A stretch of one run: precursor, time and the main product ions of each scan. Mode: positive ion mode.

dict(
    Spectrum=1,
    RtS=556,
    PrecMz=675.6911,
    mass_to_charge=np.array([338.3409, 672.4483, 673.4522, 321.3143, 339.3452, 303.3051, 97.1012, 304.3092, 407.3015, 322.3197, 111.1173, 114.0914, 100.0758, 121.1016, 142.1220, 128.1072, 109.1009, 135.1191]),
    y=np.array([1000, 292, 278, 237, 185, 103, 46, 42, 42, 39, 38, 36, 35, 31, 30, 29, 29, 28])
)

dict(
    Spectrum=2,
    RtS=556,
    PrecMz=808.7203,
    mass_to_charge=np.array([471.3665, 472.3696, 239.1138, 473.3688, 221.1028, 153.0044, 473.2875, 338.3427, 240.1145, 137.0087, 171.0121, 405.2826, 387.2741, 474.3629, 805.5153, 769.6678, 793.5862, 453.3569]),
    y=np.array([1000, 364, 247, 149, 138, 61, 53, 50, 47, 43, 37, 34, 33, 31, 21, 19, 15, 15])
)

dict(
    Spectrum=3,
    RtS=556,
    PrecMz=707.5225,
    mass_to_charge=np.array([705.4891, 704.2266, 357.0671, 705.2228, 705.3937, 704.4715, 704.4142, 356.0645, 373.1041, 355.0666, 431.0867, 425.1681, 223.0643, 692.5020, 342.0192, 281.0521, 178.9999, 359.0338]),
    y=np.array([1000, 341, 332, 216, 186, 145, 143, 138, 126, 123, 117, 106, 104, 104, 97, 85, 84, 81])
)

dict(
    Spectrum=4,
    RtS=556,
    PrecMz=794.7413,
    mass_to_charge=np.array([475.3992, 391.3069, 781.6253, 205.1060, 457.3867, 121.0133, 137.0083, 476.3951, 779.6182, 223.1182, 239.1138, 338.3411, 221.1005, 194.9959, 533.3839, 263.0957, 210.9895, 529.3568]),
    y=np.array([1000, 557, 453, 359, 353, 333, 331, 325, 324, 301, 284, 240, 206, 201, 199, 195, 188, 183])
)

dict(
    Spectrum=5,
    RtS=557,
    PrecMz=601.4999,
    mass_to_charge=np.array([179.0013, 194.9961, 197.0116, 229.0015, 164.9857, 213.0071, 180.9812, 249.0792, 210.9907, 267.0890, 180.0018, 281.1058, 198.9916, 263.0948, 214.9868, 195.9961, 196.9778, 265.0746]),
    y=np.array([1000, 606, 358, 304, 300, 292, 253, 210, 203, 203, 200, 161, 145, 140, 131, 120, 96, 70])
)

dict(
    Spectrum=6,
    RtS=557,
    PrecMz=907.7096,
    mass_to_charge=np.array([433.2970, 434.2992, 601.4835, 435.2972, 602.4849, 436.2982, 603.4846, 475.3988, 307.2118, 888.6243, 747.5679, 889.6231, 745.5778, 147.1199, 476.4032, 887.6196, 437.2969, 604.4857]),
    y=np.array([1000, 634, 617, 532, 309, 179, 130, 96, 60, 57, 49, 42, 42, 40, 39, 38, 38, 37])
)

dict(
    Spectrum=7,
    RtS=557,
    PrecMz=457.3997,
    mass_to_charge=np.array([121.0136, 137.0088, 153.0035, 171.0145, 122.0141, 155.0187, 118.9980, 138.0089, 123.0109, 139.0063, 104.9824, 154.0032, 205.1081, 223.1179, 122.9944, 138.9882, 172.0139, 221.1019]),
    y=np.array([1000, 684, 332, 221, 134, 128, 118, 89, 59, 51, 49, 49, 37, 33, 29, 25, 25, 19])
)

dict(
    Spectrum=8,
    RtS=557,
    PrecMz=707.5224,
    mass_to_charge=np.array([705.4891, 357.0659, 356.0746, 704.2271, 355.0702, 705.2192, 409.1415, 691.6080, 299.0641, 224.0638, 223.0615, 225.0581, 358.0702, 430.0904, 361.0261, 281.0531, 704.4803, 373.0941]),
    y=np.array([1000, 695, 351, 350, 321, 315, 228, 218, 215, 213, 183, 181, 175, 173, 168, 166, 163, 161])
)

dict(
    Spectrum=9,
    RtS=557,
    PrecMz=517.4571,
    mass_to_charge=np.array([121.0130, 137.0088, 153.0038, 171.0142, 223.1170, 205.1082, 391.3044, 122.0133, 155.0179, 475.3983, 221.1034, 138.0091, 239.1116, 373.2939, 514.3636, 476.4000, 194.9956, 154.0039]),
    y=np.array([1000, 754, 549, 292, 265, 234, 179, 166, 159, 146, 117, 109, 100, 96, 87, 74, 73, 69])
)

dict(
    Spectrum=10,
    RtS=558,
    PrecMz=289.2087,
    mass_to_charge=np.array([121.0137, 137.0085, 118.9965, 171.0148, 155.0167, 153.0048, 122.0126, 75.0263, 104.9834, 138.0092, 122.9920, 138.9885, 154.0044, 123.0092, 95.0883, 215.1217]),
    y=np.array([1000, 778, 351, 302, 165, 154, 153, 133, 130, 112, 111, 108, 75, 72, 55, 48])
)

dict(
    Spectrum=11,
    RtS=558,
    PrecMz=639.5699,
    mass_to_charge=np.array([601.4833, 153.0032, 137.0081, 407.2999, 171.0145, 179.0010, 602.4853, 389.2874, 194.9970, 453.1415, 637.4215, 281.1053, 385.0401, 213.0071, 408.3002, 284.9503, 471.1522, 263.0970]),
    y=np.array([1000, 647, 643, 469, 316, 279, 279, 253, 236, 222, 214, 163, 162, 147, 145, 131, 126, 122])
)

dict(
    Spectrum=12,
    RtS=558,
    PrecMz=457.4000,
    mass_to_charge=np.array([121.0138, 137.0087, 153.0034, 171.0141, 122.0139, 155.0187, 118.9980, 138.0085, 123.0112, 104.9832, 154.0031, 139.0051, 172.0142, 122.9923, 205.1071, 139.0232, 138.9889, 223.1182]),
    y=np.array([1000, 615, 355, 182, 135, 111, 93, 81, 65, 51, 46, 45, 35, 32, 31, 30, 27, 24])
)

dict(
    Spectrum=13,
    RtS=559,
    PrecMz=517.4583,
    mass_to_charge=np.array([121.0135, 137.0085, 153.0036, 475.3973, 205.1068, 171.0140, 391.3047, 223.1189, 138.0103, 155.0191, 239.1124, 457.3902, 476.4020, 122.0141, 373.2970, 221.1010, 514.3663, 392.3113]),
    y=np.array([1000, 757, 418, 281, 250, 248, 220, 177, 141, 139, 123, 118, 105, 90, 86, 78, 73, 73])
)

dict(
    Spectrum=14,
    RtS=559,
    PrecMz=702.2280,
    mass_to_charge=np.array([355.0689, 699.4894, 699.4022, 356.0694, 700.4938, 429.0854, 371.1002, 223.0633, 700.4078, 299.0598, 359.0275, 281.0500, 297.0823, 357.0697, 698.5473, 681.4775, 285.0067, 430.0863]),
    y=np.array([1000, 664, 416, 410, 360, 331, 318, 316, 305, 298, 271, 193, 185, 145, 140, 126, 121, 120])
)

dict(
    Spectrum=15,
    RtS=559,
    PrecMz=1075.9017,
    mass_to_charge=np.array([601.4832, 602.4857, 603.4842, 434.3000, 433.2977, 435.3002, 604.4855, 475.3981, 770.6723, 769.6709, 803.5706, 436.2932, 914.7663, 1056.8170, 804.5699, 771.6788, 746.5848, 605.4894]),
    y=np.array([1000, 558, 499, 384, 320, 187, 180, 150, 139, 137, 103, 87, 76, 74, 73, 72, 60, 58])
)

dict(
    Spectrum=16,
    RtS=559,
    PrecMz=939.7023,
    mass_to_charge=np.array([471.3665, 472.3692, 239.1130, 433.2959, 473.3721, 221.1020, 338.3416, 240.1144, 434.3023, 222.1042, 474.3716, 601.4843, 407.3008, 455.3697, 327.2729, 635.3737, 677.4811, 339.3440]),
    y=np.array([1000, 398, 338, 150, 146, 127, 67, 48, 40, 38, 35, 33, 33, 33, 27, 27, 23, 20])
)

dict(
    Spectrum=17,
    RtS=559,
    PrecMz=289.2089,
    mass_to_charge=np.array([121.0144, 137.0083, 118.9981, 171.0137, 153.0021, 122.0130, 155.0201, 75.0263, 138.0079, 119.9981, 104.9810, 156.9987, 122.9908, 227.0193, 172.0194, 156.0195]),
    y=np.array([1000, 515, 469, 362, 324, 202, 191, 135, 125, 114, 66, 66, 64, 55, 50, 41])
)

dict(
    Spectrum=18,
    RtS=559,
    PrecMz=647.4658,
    mass_to_charge=np.array([263.0945, 645.4860, 179.0015, 281.1051, 194.9959, 611.4307, 213.0055, 612.4294, 613.4260, 229.0032, 603.4877, 265.0735, 180.0016, 197.0124, 297.0986, 283.1010, 210.9907, 282.1050]),
    y=np.array([1000, 925, 779, 769, 739, 583, 544, 474, 412, 308, 306, 302, 299, 288, 276, 265, 252, 239])
)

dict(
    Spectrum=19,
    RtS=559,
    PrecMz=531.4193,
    mass_to_charge=np.array([179.0016, 194.9964, 229.0016, 193.0165, 197.0120, 213.0062, 121.0136, 210.9917, 137.0085, 209.0122, 211.0283, 196.9746, 171.0133, 214.9883, 180.0000, 227.0207, 153.0026, 180.9870]),
    y=np.array([1000, 714, 448, 441, 412, 372, 367, 316, 300, 230, 224, 219, 218, 217, 202, 196, 166, 157])
)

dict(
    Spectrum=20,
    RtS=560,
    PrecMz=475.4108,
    mass_to_charge=np.array([121.0139, 179.0012, 137.0088, 194.9960, 153.0035, 164.9853, 433.2970, 197.0115, 171.0142, 180.9812, 229.0016, 249.0787, 213.0063, 210.9912, 180.0014, 138.0089, 155.0185, 122.0140]),
    y=np.array([1000, 772, 736, 455, 442, 324, 308, 273, 273, 225, 201, 195, 179, 171, 143, 140, 134, 132])
)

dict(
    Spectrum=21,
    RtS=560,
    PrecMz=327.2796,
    mass_to_charge=np.array([77.0057, 121.0132, 137.0082, 95.0167, 153.0026, 111.0625, 95.0853, 61.0110, 78.0053, 75.0279, 155.0203, 97.0444, 309.2550, 155.0896, 151.0911, 118.9967, 129.0723, 127.0564]),
    y=np.array([1000, 255, 200, 169, 125, 125, 113, 89, 89, 86, 85, 78, 78, 67, 56, 53, 46, 42])
)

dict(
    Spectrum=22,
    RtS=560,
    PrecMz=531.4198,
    mass_to_charge=np.array([179.0017, 194.9965, 193.0164, 211.0275, 213.0072, 121.0135, 229.0016, 137.0098, 196.9757, 214.9870, 180.0022, 153.0021, 197.0107, 210.9933, 227.0223, 171.0135, 209.0124, 180.9792]),
    y=np.array([1000, 518, 421, 407, 368, 315, 315, 283, 259, 226, 222, 202, 201, 184, 183, 163, 144, 138])
)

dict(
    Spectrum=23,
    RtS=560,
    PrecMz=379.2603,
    mass_to_charge=np.array([193.0527, 209.0482, 210.0508, 73.0478, 277.1448, 293.1408, 211.0642, 195.0515, 74.0593, 194.0557, 121.0139, 179.1065, 377.1708, 321.1681, 149.0420, 119.9958]),
    y=np.array([1000, 911, 260, 152, 150, 128, 126, 95, 53, 50, 45, 41, 39, 38, 37, 33])
)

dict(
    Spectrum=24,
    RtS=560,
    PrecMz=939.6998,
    mass_to_charge=np.array([471.3674, 472.3691, 239.1133, 221.1024, 473.3693, 433.2973, 338.3416, 434.2991, 474.3753, 240.1154, 407.3039, 222.1012, 635.3783, 241.1123, 455.3723, 327.2695, 773.6732, 469.3537]),
    y=np.array([1000, 353, 336, 175, 168, 152, 77, 52, 45, 42, 37, 35, 35, 25, 25, 24, 22, 20])
)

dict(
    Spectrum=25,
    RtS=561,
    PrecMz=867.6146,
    mass_to_charge=np.array([865.5795, 433.2968, 327.2725, 434.2995, 399.3146, 863.5583, 328.2788, 147.1195, 338.3419, 129.1126, 413.2634, 435.2988, 846.6708, 149.0443, 864.5751, 593.3960, 329.2678, 471.1400]),
    y=np.array([1000, 307, 277, 159, 142, 76, 65, 64, 64, 60, 52, 48, 47, 46, 44, 36, 36, 36])
)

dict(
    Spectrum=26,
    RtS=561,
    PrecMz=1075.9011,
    mass_to_charge=np.array([601.4842, 602.4868, 603.4849, 433.2960, 434.2996, 435.2966, 769.6678, 604.4832, 475.3990, 770.6716, 913.7677, 747.5703, 746.5793, 476.3997, 745.5781, 457.3865, 436.2987, 771.6689]),
    y=np.array([1000, 866, 594, 478, 312, 303, 188, 171, 154, 145, 96, 95, 90, 90, 86, 79, 71, 69])
)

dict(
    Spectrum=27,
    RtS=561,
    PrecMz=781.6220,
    mass_to_charge=np.array([475.3971, 307.2112, 289.2005, 476.4030, 601.4839, 779.5394, 281.1042, 457.3853, 179.0007, 308.2157, 767.6187, 205.1073, 223.1204, 477.4040, 781.6263, 290.2060, 239.1142, 194.9950]),
    y=np.array([1000, 580, 409, 397, 290, 277, 253, 249, 204, 202, 197, 196, 181, 177, 163, 157, 145, 133])
)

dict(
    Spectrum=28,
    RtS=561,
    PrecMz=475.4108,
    mass_to_charge=np.array([121.0138, 179.0014, 137.0086, 194.9963, 153.0034, 164.9855, 433.2980, 171.0144, 197.0115, 180.9812, 213.0060, 249.0792, 229.0018, 210.9914, 180.0013, 138.0087, 155.0188, 267.0892]),
    y=np.array([1000, 757, 724, 454, 409, 314, 271, 263, 256, 219, 199, 185, 168, 141, 139, 134, 128, 125])
)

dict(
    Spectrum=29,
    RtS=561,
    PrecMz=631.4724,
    mass_to_charge=np.array([179.0013, 281.1054, 194.9963, 263.0947, 229.0020, 210.9917, 197.0109, 213.0072, 613.4475, 297.0987, 629.2048, 614.4487, 611.4312, 180.0030, 282.1070, 283.0877, 195.9975, 214.9888]),
    y=np.array([1000, 831, 767, 657, 490, 415, 377, 369, 264, 255, 219, 214, 195, 178, 165, 155, 147, 135])
)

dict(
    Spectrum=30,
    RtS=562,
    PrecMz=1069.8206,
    mass_to_charge=np.array([601.4841, 433.2976, 602.4869, 434.2995, 603.4843, 435.2969, 513.3730, 604.4872, 769.6674, 803.5682, 514.3787, 129.1083, 745.5751, 511.3587, 512.3668, 436.3018, 515.3740, 804.5707]),
    y=np.array([1000, 751, 445, 270, 237, 106, 59, 42, 34, 32, 30, 25, 23, 22, 21, 20, 18, 17])
)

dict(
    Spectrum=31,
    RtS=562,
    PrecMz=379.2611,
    mass_to_charge=np.array([209.0485, 193.0538, 210.0482, 211.0623, 194.0542, 277.1522, 195.0490, 151.0211, 293.1413, 73.0462, 321.1279, 237.1145, 227.0237, 137.0102, 129.0486, 121.1032, 207.1120, 123.0424]),
    y=np.array([1000, 898, 203, 145, 137, 99, 82, 54, 53, 47, 46, 45, 43, 39, 35, 31, 29, 28])
)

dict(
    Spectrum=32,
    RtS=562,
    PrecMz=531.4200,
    mass_to_charge=np.array([179.0011, 194.9966, 229.0009, 193.0171, 197.0123, 137.0090, 121.0138, 211.0261, 210.9919, 213.0065, 153.0032, 227.0216, 196.9748, 214.9861, 171.0159, 180.9965, 180.0001, 180.9808]),
    y=np.array([1000, 498, 356, 348, 325, 311, 286, 281, 274, 267, 224, 213, 211, 193, 134, 113, 112, 108])
)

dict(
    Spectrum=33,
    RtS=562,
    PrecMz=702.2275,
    mass_to_charge=np.array([355.0684, 356.0695, 371.1024, 223.0639, 699.4965, 700.4947, 699.4057, 359.0291, 429.0852, 299.0622, 281.0492, 698.5358, 297.0825, 341.0196, 285.0104, 700.4033, 224.0630, 430.0918]),
    y=np.array([1000, 467, 409, 407, 367, 344, 342, 293, 273, 270, 184, 183, 179, 178, 170, 157, 148, 148])
)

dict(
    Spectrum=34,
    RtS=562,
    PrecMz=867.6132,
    mass_to_charge=np.array([865.5801, 327.2702, 433.2977, 328.2780, 399.3160, 864.5567, 863.5600, 434.3021, 149.0458, 529.3516, 338.3416, 329.2693, 435.2986, 150.0473, 400.3130, 865.4316, 436.2940, 129.1114]),
    y=np.array([1000, 385, 325, 154, 115, 101, 80, 73, 62, 62, 59, 51, 47, 46, 42, 41, 41, 40])
)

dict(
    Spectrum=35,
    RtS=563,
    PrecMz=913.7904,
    mass_to_charge=np.array([603.4835, 435.2969, 434.3006, 602.4850, 433.2965, 604.4815, 663.4645, 677.4812, 601.4821, 436.2973, 593.3862, 579.3738, 678.4824, 831.6469, 664.4682, 845.6667, 577.3586, 846.6700]),
    y=np.array([1000, 911, 745, 713, 617, 473, 421, 407, 365, 344, 265, 260, 239, 236, 231, 228, 227, 188])
)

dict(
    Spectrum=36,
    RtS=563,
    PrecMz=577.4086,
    mass_to_charge=np.array([325.0753, 224.9893, 309.0805, 323.0959, 239.0040, 240.9845, 327.0923, 256.9796, 409.1711, 413.2815, 254.9991, 393.1774, 252.9826, 339.0928, 214.9866, 238.9647, 410.1711, 559.3714]),
    y=np.array([1000, 805, 666, 579, 565, 559, 442, 412, 403, 378, 333, 323, 300, 288, 268, 260, 257, 250])
)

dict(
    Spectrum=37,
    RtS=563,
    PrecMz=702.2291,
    mass_to_charge=np.array([355.0693, 699.4861, 371.0991, 356.0707, 699.3961, 223.0627, 700.4868, 299.0620, 357.0691, 681.4872, 297.0811, 429.0884, 341.0155, 359.0276, 700.4252, 266.9970, 285.0089, 360.0306]),
    y=np.array([1000, 588, 431, 425, 399, 365, 350, 293, 228, 186, 181, 181, 179, 179, 166, 156, 144, 138])
)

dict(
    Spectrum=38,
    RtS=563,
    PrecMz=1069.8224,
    mass_to_charge=np.array([601.4824, 433.2985, 602.4850, 434.2992, 603.4812, 435.2994, 513.3721, 604.4858, 803.5628, 512.3561, 475.4024, 971.7536, 1056.8203, 769.6659, 1055.8104, 511.3594, 615.4632, 745.5829]),
    y=np.array([1000, 798, 392, 295, 151, 117, 65, 50, 28, 27, 26, 25, 24, 21, 20, 20, 20, 20])
)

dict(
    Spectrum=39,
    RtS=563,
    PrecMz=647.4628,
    mass_to_charge=np.array([281.1063, 179.0008, 611.4326, 194.9969, 229.0006, 263.0945, 210.9915, 645.4257, 612.4351, 603.4841, 613.4327, 213.0053, 197.0108, 214.9879, 297.1000, 645.4824, 137.0075, 604.4823]),
    y=np.array([1000, 882, 722, 550, 534, 497, 439, 373, 371, 335, 325, 287, 258, 234, 217, 217, 209, 209])
)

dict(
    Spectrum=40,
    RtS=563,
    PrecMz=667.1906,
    mass_to_charge=np.array([665.4054, 651.5150, 429.0885, 652.5185, 407.2984, 355.0695, 633.5092, 665.4941, 653.5263, 649.4983, 359.0274, 339.2372, 431.0845, 341.0173, 430.0874, 650.5117, 356.0673, 634.5082]),
    y=np.array([1000, 922, 549, 361, 356, 352, 332, 311, 304, 276, 270, 207, 199, 184, 173, 157, 127, 120])
)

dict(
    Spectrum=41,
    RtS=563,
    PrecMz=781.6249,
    mass_to_charge=np.array([475.3966, 307.2135, 289.2003, 476.3996, 457.3872, 194.9973, 779.5454, 179.0003, 601.4806, 767.6184, 281.1073, 779.2397, 433.2944, 308.2153, 205.1095, 477.4028, 449.2901, 239.1134]),
    y=np.array([1000, 696, 400, 372, 352, 340, 294, 286, 281, 235, 179, 170, 166, 162, 156, 143, 138, 134])
)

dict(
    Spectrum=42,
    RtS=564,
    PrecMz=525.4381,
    mass_to_charge=np.array([507.4143, 508.4202, 153.0033, 137.0083, 509.3951, 121.0138, 271.1296, 193.0539, 171.0156, 205.1066, 523.3271, 209.0501, 523.2791, 510.4003, 239.0028, 440.3188, 118.9950, 363.2142]),
    y=np.array([1000, 427, 337, 335, 302, 289, 278, 215, 203, 133, 110, 109, 94, 92, 87, 86, 85, 81])
)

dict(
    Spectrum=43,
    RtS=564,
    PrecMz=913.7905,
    mass_to_charge=np.array([603.4850, 435.2954, 602.4854, 434.2991, 433.2979, 604.4857, 601.4818, 663.4636, 677.4783, 436.2968, 579.3681, 661.4560, 678.4839, 593.3881, 577.3585, 679.4772, 845.6721, 846.6669]),
    y=np.array([1000, 696, 684, 669, 555, 406, 334, 331, 292, 272, 240, 233, 227, 227, 184, 167, 166, 162])
)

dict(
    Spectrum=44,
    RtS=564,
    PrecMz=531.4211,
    mass_to_charge=np.array([179.0009, 194.9954, 193.0175, 229.0029, 137.0090, 210.9919, 211.0267, 227.0222, 213.0060, 196.9746, 197.0117, 214.9874, 121.0125, 209.0132, 180.0022, 153.0023, 195.9947, 180.9797]),
    y=np.array([1000, 792, 592, 528, 386, 352, 350, 347, 322, 317, 314, 290, 257, 192, 183, 173, 155, 152])
)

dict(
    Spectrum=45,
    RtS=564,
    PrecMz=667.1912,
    mass_to_charge=np.array([651.5184, 665.4072, 429.0882, 652.5203, 355.0721, 359.0268, 407.3018, 633.5067, 430.0863, 339.2334, 665.4922, 649.4965, 431.0855, 341.0149, 653.5258, 360.0275, 356.0710, 650.4977]),
    y=np.array([1000, 793, 767, 387, 368, 333, 309, 298, 279, 271, 258, 226, 218, 203, 171, 169, 161, 155])
)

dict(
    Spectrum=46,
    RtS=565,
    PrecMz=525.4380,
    mass_to_charge=np.array([507.4124, 137.0078, 508.4159, 121.0130, 171.0149, 509.4026, 153.0014, 439.3156, 179.0019, 510.3867, 193.0531, 118.9982, 209.0481, 271.1278, 194.9965, 511.3810, 195.0993, 523.3253]),
    y=np.array([1000, 279, 259, 257, 225, 199, 171, 148, 147, 116, 113, 102, 89, 85, 78, 69, 65, 62])
)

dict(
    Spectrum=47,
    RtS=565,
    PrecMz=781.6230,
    mass_to_charge=np.array([475.3971, 307.2112, 779.5403, 457.3851, 476.4005, 194.9965, 179.0032, 289.2035, 767.6204, 601.4849, 781.6186, 223.1160, 281.1036, 213.0063, 263.0952, 210.9915, 308.2136, 433.2966]),
    y=np.array([1000, 681, 467, 459, 411, 284, 261, 243, 214, 197, 186, 178, 173, 167, 165, 164, 164, 156])
)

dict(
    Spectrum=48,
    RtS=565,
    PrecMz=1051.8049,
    mass_to_charge=np.array([575.3563, 433.2969, 601.4844, 576.3592, 602.4850, 565.2989, 434.2972, 577.3640, 746.5822, 745.5814, 567.3007, 603.4775, 747.5584, 579.3770, 566.3012, 435.2943, 1033.6902, 509.2926]),
    y=np.array([1000, 783, 488, 408, 307, 264, 214, 183, 154, 151, 141, 129, 123, 119, 105, 99, 79, 75])
)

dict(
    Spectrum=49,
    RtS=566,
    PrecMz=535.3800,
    mass_to_charge=np.array([179.0015, 194.9957, 214.9860, 196.9753, 213.0052, 197.0116, 229.0014, 180.9799, 121.0141, 282.2805, 137.0087, 210.9913, 182.9588, 180.0016, 178.9649, 195.9951, 475.3964, 200.9697]),
    y=np.array([1000, 690, 645, 531, 447, 424, 412, 353, 261, 261, 253, 253, 225, 182, 181, 173, 164, 152])
)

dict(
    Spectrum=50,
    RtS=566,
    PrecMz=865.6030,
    mass_to_charge=np.array([327.2712, 433.2956, 399.3091, 434.2955, 863.5569, 328.2749, 862.5438, 149.0440, 861.5641, 531.4100, 400.3142, 329.2761, 231.2099, 309.2614, 535.3983, 147.1211, 861.6343, 699.5947]),
    y=np.array([1000, 669, 332, 288, 230, 191, 140, 123, 111, 100, 92, 82, 75, 66, 64, 63, 63, 56])
)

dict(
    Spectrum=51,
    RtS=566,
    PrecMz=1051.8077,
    mass_to_charge=np.array([433.2968, 575.3587, 601.4852, 576.3575, 602.4875, 434.3000, 565.2985, 745.5792, 577.3627, 583.3170, 747.5695, 603.4880, 746.5739, 578.3937, 435.2968, 573.3760, 579.3804, 889.6765]),
    y=np.array([1000, 929, 594, 477, 430, 371, 341, 285, 246, 208, 178, 169, 164, 139, 123, 120, 115, 113])
)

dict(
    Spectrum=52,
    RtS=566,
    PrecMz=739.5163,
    mass_to_charge=np.array([737.4742, 433.2992, 434.2997, 736.4660, 299.0633, 415.0340, 281.0513, 359.0296, 736.5389, 149.0451, 435.2979, 147.0635, 307.2101, 355.0681, 282.0533, 429.0919, 461.3335, 281.1082]),
    y=np.array([1000, 751, 352, 347, 308, 250, 196, 188, 187, 166, 150, 142, 129, 123, 114, 112, 107, 106])
)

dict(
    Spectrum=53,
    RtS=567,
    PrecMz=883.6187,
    mass_to_charge=np.array([433.2970, 434.2994, 435.2964, 577.3926, 579.3757, 578.3932, 509.2953, 580.3780, 495.2750, 147.1205, 129.1094, 307.2113, 491.2865, 881.5673, 475.3968, 705.4598, 510.2943, 493.2659]),
    y=np.array([1000, 379, 169, 134, 104, 70, 66, 53, 47, 41, 40, 34, 34, 34, 33, 32, 31, 31])
)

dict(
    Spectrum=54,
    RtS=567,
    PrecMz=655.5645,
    mass_to_charge=np.array([637.5373, 407.2986, 137.0080, 153.0037, 638.5406, 171.0136, 389.2893, 325.2551, 408.3027, 635.5244, 639.5367, 636.5245, 653.4443, 390.2915, 95.0849, 323.2400, 409.2963, 653.5309]),
    y=np.array([1000, 854, 782, 583, 486, 444, 357, 330, 295, 295, 229, 201, 175, 132, 120, 116, 108, 102])
)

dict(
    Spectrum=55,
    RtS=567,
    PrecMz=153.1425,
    mass_to_charge=np.array([96.0809, 125.1065, 111.0921, 98.0830, 137.1098, 97.0740, 123.0916, 124.0977, 69.0705, 138.1171, 84.0677]),
    y=np.array([1000, 691, 688, 345, 238, 164, 143, 119, 112, 100, 91])
)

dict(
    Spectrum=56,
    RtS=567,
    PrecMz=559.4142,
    mass_to_charge=np.array([293.1404, 225.0436, 211.0286, 193.0168, 207.0333, 227.0240, 294.1415, 541.3939, 137.0086, 467.3384, 323.2405, 469.3546, 209.0115, 229.0021, 194.9970, 196.9738, 193.0531, 557.4927]),
    y=np.array([1000, 966, 732, 579, 447, 438, 390, 302, 289, 284, 281, 251, 241, 229, 221, 219, 208, 174])
)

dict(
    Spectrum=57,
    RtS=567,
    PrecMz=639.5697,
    mass_to_charge=np.array([601.4813, 153.0036, 137.0089, 407.2990, 171.0136, 194.9965, 602.4844, 179.0000, 389.2896, 229.0028, 391.3024, 281.1039, 155.0191, 267.0892, 637.4688, 213.0073, 637.4326, 121.0138]),
    y=np.array([1000, 778, 721, 491, 447, 399, 398, 365, 330, 269, 256, 229, 227, 209, 193, 182, 181, 170])
)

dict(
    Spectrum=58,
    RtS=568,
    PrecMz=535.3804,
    mass_to_charge=np.array([179.0007, 194.9968, 196.9759, 214.9859, 213.0057, 229.0017, 282.2806, 210.9937, 197.0124, 121.0139, 180.9809, 230.9836, 200.9680, 180.0003, 153.0022, 211.0264, 195.9967, 182.9607]),
    y=np.array([1000, 667, 584, 576, 386, 346, 314, 281, 247, 231, 216, 209, 200, 191, 172, 168, 166, 154])
)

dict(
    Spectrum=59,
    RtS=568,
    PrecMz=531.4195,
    mass_to_charge=np.array([179.0007, 194.9957, 193.0173, 213.0069, 211.0273, 121.0136, 229.0012, 197.0125, 196.9766, 210.9911, 137.0085, 227.0221, 214.9860, 153.0043, 209.0131, 180.0012, 195.9974, 192.9810]),
    y=np.array([1000, 759, 624, 602, 494, 439, 438, 432, 359, 341, 339, 320, 280, 278, 268, 175, 155, 153])
)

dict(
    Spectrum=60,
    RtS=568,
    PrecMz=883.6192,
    mass_to_charge=np.array([433.2970, 434.2991, 435.2979, 577.3920, 579.3759, 509.2937, 578.3934, 580.3760, 495.2777, 129.1098, 307.2116, 491.2870, 475.3964, 561.3594, 705.4581, 147.1199, 477.2663, 706.4579]),
    y=np.array([1000, 359, 146, 142, 109, 66, 62, 54, 54, 49, 44, 40, 39, 37, 34, 31, 31, 30])
)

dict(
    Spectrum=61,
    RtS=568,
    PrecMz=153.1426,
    mass_to_charge=np.array([153.1389, 111.0918, 96.0816, 98.0838, 125.1078, 137.1072, 112.0985, 123.0907, 116.0592, 97.0798, 69.0729, 83.0609, 116.9810]),
    y=np.array([1000, 245, 240, 225, 186, 134, 89, 73, 71, 71, 64, 57, 42])
)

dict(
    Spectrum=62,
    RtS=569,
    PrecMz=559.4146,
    mass_to_charge=np.array([225.0429, 293.1425, 207.0332, 193.0166, 227.0234, 211.0272, 209.0123, 226.0432, 294.1435, 153.0029, 209.0472, 198.9906, 180.9826, 196.9751, 541.3821, 542.3916, 469.3466, 212.0291]),
    y=np.array([1000, 833, 620, 563, 508, 495, 301, 292, 278, 264, 261, 202, 185, 170, 142, 141, 137, 136])
)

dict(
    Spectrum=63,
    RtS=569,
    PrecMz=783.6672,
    mass_to_charge=np.array([781.1846, 475.3989, 307.2126, 476.4025, 781.5544, 289.2043, 194.9944, 457.3886, 179.0016, 281.1026, 213.0063, 601.4825, 263.0944, 223.1169, 767.6112, 449.2899, 308.2142, 205.1084]),
    y=np.array([1000, 976, 936, 620, 497, 447, 416, 326, 320, 301, 288, 285, 258, 256, 254, 246, 239, 235])
)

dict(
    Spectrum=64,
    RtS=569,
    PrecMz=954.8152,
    mass_to_charge=np.array([476.4004, 475.3983, 477.3992, 458.3904, 457.3882, 770.6729, 602.4860, 459.3893, 771.6724, 478.4007, 603.4849, 601.4833, 223.1182, 772.6730, 460.3900, 391.3047, 769.6701, 205.1078]),
    y=np.array([1000, 977, 445, 340, 286, 160, 156, 142, 114, 106, 86, 73, 41, 40, 40, 38, 38, 36])
)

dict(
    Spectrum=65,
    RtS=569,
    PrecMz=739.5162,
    mass_to_charge=np.array([433.2953, 737.4695, 299.0614, 281.0513, 434.2984, 359.0247, 736.4540, 737.5657, 461.3268, 415.0331, 735.4644, 736.5500, 221.0823, 239.0943, 300.0627, 361.0270, 194.9960, 355.0709]),
    y=np.array([1000, 701, 469, 402, 316, 313, 298, 259, 214, 162, 141, 140, 136, 133, 114, 114, 112, 107])
)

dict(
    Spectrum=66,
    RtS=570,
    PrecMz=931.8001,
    mass_to_charge=np.array([435.2968, 434.2987, 433.2973, 436.2986, 601.4836, 769.6719, 602.4854, 770.6720, 437.2971, 603.4856, 677.4816, 678.4816, 771.6700, 679.4843, 846.6684, 845.6627, 593.3868, 915.7513]),
    y=np.array([1000, 852, 694, 385, 282, 185, 155, 125, 100, 83, 81, 79, 57, 52, 45, 44, 42, 36])
)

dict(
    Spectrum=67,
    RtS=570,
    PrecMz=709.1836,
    mass_to_charge=np.array([707.5042, 707.1652, 705.4892, 706.4886, 357.0678, 707.3460, 339.0533, 409.1296]),
    y=np.array([1000, 562, 42, 33, 20, 12, 11, 10])
)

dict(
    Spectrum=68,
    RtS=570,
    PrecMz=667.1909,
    mass_to_charge=np.array([359.0271, 665.4055, 341.0173, 651.5176, 407.3022, 633.5058, 339.2312, 137.0089, 355.0682, 429.0872, 149.0445, 171.0137, 153.0035, 321.2243, 147.0662, 665.4933, 221.0845, 634.5112]),
    y=np.array([1000, 891, 673, 639, 575, 546, 480, 458, 408, 377, 357, 350, 327, 285, 284, 281, 265, 245])
)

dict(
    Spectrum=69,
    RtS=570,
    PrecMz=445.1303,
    mass_to_charge=np.array([179.0018, 194.9971, 229.0009, 213.0068, 149.0446, 197.0124, 167.0547, 121.0146, 210.9900, 135.0291, 153.0035, 225.0512, 341.0100, 137.0088, 150.0500, 196.9739, 247.0167, 73.0482]),
    y=np.array([1000, 493, 290, 288, 273, 272, 238, 231, 189, 177, 157, 150, 130, 119, 117, 113, 109, 101])
)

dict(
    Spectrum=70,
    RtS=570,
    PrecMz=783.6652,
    mass_to_charge=np.array([781.1832, 475.3969, 307.2128, 476.3984, 194.9966, 781.5493, 179.0014, 281.1041, 457.3848, 601.4835, 767.6152, 289.2021, 308.2156, 780.5405, 223.1194, 768.6136, 197.0108, 509.2907]),
    y=np.array([1000, 850, 657, 412, 328, 306, 295, 292, 242, 232, 226, 220, 211, 198, 196, 188, 177, 177])
)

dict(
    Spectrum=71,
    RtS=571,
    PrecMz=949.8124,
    mass_to_charge=np.array([475.3981, 457.3878, 476.4003, 458.3901, 601.4833, 477.3990, 769.6696, 602.4854, 770.6717, 459.3883, 391.3043, 205.1076, 223.1179, 771.6714, 603.4843, 478.3998, 373.2947, 913.7641]),
    y=np.array([1000, 379, 370, 144, 127, 126, 101, 68, 65, 51, 44, 42, 31, 30, 28, 27, 18, 17])
)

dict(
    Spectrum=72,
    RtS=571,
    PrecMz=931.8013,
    mass_to_charge=np.array([435.2966, 434.2988, 433.2968, 436.2971, 601.4840, 769.6689, 602.4863, 770.6740, 437.2951, 677.4808, 603.4836, 678.4811, 771.6687, 593.3866, 845.6666, 679.4846, 846.6729, 915.7500]),
    y=np.array([1000, 815, 626, 344, 313, 183, 156, 105, 90, 90, 83, 75, 59, 46, 46, 42, 36, 33])
)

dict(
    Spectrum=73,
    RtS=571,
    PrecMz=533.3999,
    mass_to_charge=np.array([179.0011, 194.9958, 214.9868, 193.0160, 229.0027, 213.0059, 197.0113, 211.0270, 227.0213, 210.9910, 196.9755, 531.4039, 180.9809, 180.0012, 209.0117, 121.0146, 137.0091, 198.9917]),
    y=np.array([1000, 648, 482, 454, 418, 404, 381, 343, 295, 288, 270, 230, 208, 177, 152, 125, 125, 120])
)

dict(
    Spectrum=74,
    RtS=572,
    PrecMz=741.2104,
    mass_to_charge=np.array([433.2955, 299.0599, 739.4860, 281.0512, 738.4785, 737.4805, 415.0370, 359.0272, 434.2970, 149.0454, 341.0154, 300.0642, 739.5655, 147.0659, 355.0659, 737.5526, 239.0910, 312.3223]),
    y=np.array([1000, 787, 646, 455, 447, 393, 346, 345, 342, 330, 293, 270, 250, 234, 229, 219, 208, 167])
)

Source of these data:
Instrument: maXis
Run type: blank
Dataset: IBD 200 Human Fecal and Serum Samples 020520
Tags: human, fecal, IBD
